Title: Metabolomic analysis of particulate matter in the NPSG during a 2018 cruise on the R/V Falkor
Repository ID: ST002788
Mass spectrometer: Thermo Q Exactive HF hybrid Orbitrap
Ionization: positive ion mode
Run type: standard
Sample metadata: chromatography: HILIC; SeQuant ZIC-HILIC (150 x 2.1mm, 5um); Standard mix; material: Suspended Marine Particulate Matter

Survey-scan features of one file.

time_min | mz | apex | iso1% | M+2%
8.68 | 139.972 | 5.7e4 | - | -
8.68 | 364.196 | 5.4e4 | - | -
8.68 | 112.087 | 5.3e4 | - | -
8.68 | 117.102 | 5.2e4 | - | -
8.69 | 246.134 | 6.3e4 | - | -
8.69 | 149.132 | 6.0e4 | - | -
8.69 | 172.181 | 5.4e4 | - | -
8.69 | 64.016 | 5.1e4 | - | -
8.69 | 185.026 | 4.9e4 | - | -
8.71 | 153.074 | 7.6e4 | - | -
8.71 | 87.056 | 6.9e4 | - | -
8.71 | 267.159 | 5.9e4 | - | -
8.71 | 161.100 | 5.7e4 | - | -
8.71 | 152.107 | 5.5e4 | - | -
8.71 | 212.074 | 5.0e4 | - | -
8.72 | 168.044 | 1.5e5 | - | -
8.72 | 148.043 | 1.1e5 | - | -
8.72 | 256.987 | 9.3e4 | - | -
8.72 | 197.154 | 9.0e4 | - | -
8.72 | 226.180 | 7.1e4 | - | -
8.72 | 297.049 | 6.9e4 | - | -
8.72 | 135.117 | 6.6e4 | - | -
8.72 | 147.092 | 6.3e4 | - | -
8.72 | 167.154 | 6.2e4 | - | -
8.72 | 199.181 | 5.2e4 | - | -
8.72 | 352.233 | 4.9e4 | - | -
8.74 | 296.606 | 2.3e5 | - | -
8.74 | 292.014 | 2.2e5 | - | -
8.74 | 167.071 | 1.2e5 | - | -
8.74 | 95.049 | 1.1e5 | - | -
8.74 | 241.003 | 8.1e4 | - | -
8.74 | 392.287 | 6.8e4 | - | -
8.74 | 285.170 | 6.8e4 | - | -
8.74 | 178.123 | 6.4e4 | - | -
8.74 | 287.149 | 5.7e4 | - | -
8.75 | 256.081 | 1.6e5 | - | -
8.75 | 169.134 | 5.5e4 | - | -
8.75 | 346.222 | 5.5e4 | - | -
8.75 | 85.065 | 5.4e4 | - | -
8.75 | 149.082 | 5.3e4 | - | -
8.75 | 73.065 | 5.2e4 | - | -
8.77 | 123.055 | 1.5e5 | - | -
8.77 | 199.997 | 1.4e5 | - | -
8.77 | 294.155 | 6.3e4 | - | -
8.77 | 302.196 | 5.8e4 | - | -
8.77 | 96.081 | 5.6e4 | - | -
8.77 | 113.096 | 4.4e4 | - | -
8.79 | 200.994 | 2.9e5 | 20 | 23
8.79 | 223.133 | 8.0e4 | - | -
8.79 | 244.984 | 5.0e4 | - | -
8.80 | 242.987 | 9.5e4 | - | -
8.80 | 388.145 | 7.1e4 | - | -
8.80 | 202.108 | 7.1e4 | - | -
8.80 | 283.154 | 6.5e4 | - | -
8.80 | 139.988 | 5.7e4 | - | -
8.80 | 84.056 | 5.4e4 | - | -
8.80 | 406.243 | 5.2e4 | - | -
8.80 | 175.981 | 4.5e4 | - | -
8.82 | 256.263 | 7.1e4 | - | -
8.82 | 163.112 | 6.0e4 | - | -
8.82 | 239.957 | 5.8e4 | - | -
8.82 | 216.972 | 5.6e4 | - | -
8.82 | 302.160 | 4.9e4 | - | -
8.82 | 164.107 | 4.5e4 | - | -
8.82 | 139.087 | 4.1e4 | - | -
8.83 | 137.054 | 1.0e5 | - | -
8.83 | 147.117 | 6.3e4 | - | -
8.84 | 112.084 | 4.9e4 | - | -
8.86 | 407.166 | 9.3e4 | - | -
8.86 | 73.029 | 5.8e4 | - | -
8.86 | 98.069 | 5.5e4 | - | -
8.86 | 216.123 | 4.7e4 | - | -
8.87 | 114.055 | 7.2e4 | - | -
8.87 | 232.154 | 7.0e4 | - | -
8.87 | 286.976 | 5.3e4 | - | -
8.87 | 234.938 | 5.3e4 | - | -
8.89 | 135.454 | 9.8e4 | - | -
8.89 | 95.050 | 9.7e4 | - | -
8.89 | 61.011 | 6.9e4 | - | -
8.89 | 120.024 | 6.6e4 | - | -
8.89 | 164.126 | 4.8e4 | - | -
8.89 | 226.107 | 4.8e4 | - | -
8.89 | 232.941 | 4.4e4 | - | -
8.90 | 185.031 | 1.4e5 | - | -
8.90 | 157.970 | 9.3e4 | - | -
8.90 | 62.019 | 6.9e4 | - | -
8.90 | 182.059 | 6.6e4 | - | -
8.90 | 364.196 | 4.9e4 | - | -
8.90 | 284.295 | 4.8e4 | - | -
8.90 | 196.097 | 4.7e4 | - | -
8.92 | 183.034 | 3.6e5 | - | -
8.92 | 147.100 | 2.3e5 | - | -
8.92 | 144.004 | 1.4e5 | - | -
8.92 | 216.963 | 1.4e5 | - | -
8.92 | 135.129 | 8.2e4 | - | -
8.92 | 260.113 | 5.3e4 | - | -
8.94 | 191.074 | 1.8e5 | - | -
8.94 | 134.643 | 9.0e4 | - | -
8.94 | 223.063 | 6.3e4 | - | -
8.94 | 144.007 | 5.4e4 | - | -
